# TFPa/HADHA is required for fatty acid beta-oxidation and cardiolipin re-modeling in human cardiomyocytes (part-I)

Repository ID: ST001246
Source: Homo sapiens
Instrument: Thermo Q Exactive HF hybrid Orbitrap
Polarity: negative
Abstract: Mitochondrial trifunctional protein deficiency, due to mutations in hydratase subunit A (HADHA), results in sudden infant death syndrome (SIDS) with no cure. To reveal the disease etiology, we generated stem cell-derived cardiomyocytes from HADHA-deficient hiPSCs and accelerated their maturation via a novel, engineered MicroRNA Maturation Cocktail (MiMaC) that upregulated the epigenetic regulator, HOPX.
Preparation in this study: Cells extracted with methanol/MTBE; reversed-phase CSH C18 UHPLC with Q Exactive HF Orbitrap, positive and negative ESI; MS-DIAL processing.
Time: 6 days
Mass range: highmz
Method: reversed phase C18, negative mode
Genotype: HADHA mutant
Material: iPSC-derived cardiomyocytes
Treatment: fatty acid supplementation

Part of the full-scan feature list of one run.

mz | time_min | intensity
1647.1995 | 5.22 | 3.7e4
1558.2083 | 5.22 | 2.9e4
1251.7923 | 5.22 | 2.5e4
1486.1415 | 5.22 | 2.0e4
1265.8291 | 5.23 | 8.7e4
1521.1193 | 5.23 | 3.8e4
1716.1892 | 5.23 | 3.7e4
1730.7125 | 5.23 | 2.6e4
1707.7201 | 5.23 | 2.1e4
1731.2117 | 5.23 | 2.1e4
1446.2467 | 5.24 | 9.8e4
1446.8219 | 5.24 | 8.4e4
1442.0914 | 5.24 | 7.9e4
1471.1241 | 5.24 | 7.4e4
1221.8274 | 5.24 | 7.1e4
1335.9129 | 5.24 | 6.4e4
1992.4129 | 5.24 | 6.1e4
1485.1396 | 5.24 | 5.5e4
1399.0133 | 5.24 | 5.5e4
1557.1953 | 5.24 | 5.2e4
1959.3228 | 5.24 | 4.9e4
1294.8685 | 5.24 | 3.7e4
1707.2163 | 5.24 | 2.5e4
1250.7899 | 5.24 | 2.2e4
1627.9503 | 5.24 | 2.2e4
1431.0261 | 5.24 | 2.1e4
1729.1879 | 5.24 | 2.0e4
1583.2210 | 5.24 | 1.2e5
1522.0961 | 5.24 | 6.0e4
1733.7335 | 5.24 | 2.9e4
1360.9378 | 5.24 | 2.4e4
1719.2240 | 5.24 | 2.3e4
1260.0201 | 5.24 | 1.9e4
1370.9773 | 5.24 | 1.7e4
1723.2595 | 5.24 | 3.6e4
1460.0501 | 5.24 | 2.3e4
1292.0543 | 5.25 | 3.0e4
1547.1760 | 5.25 | 1.8e4
1506.1936 | 5.25 | 1.2e5
1245.0246 | 5.25 | 1.1e5
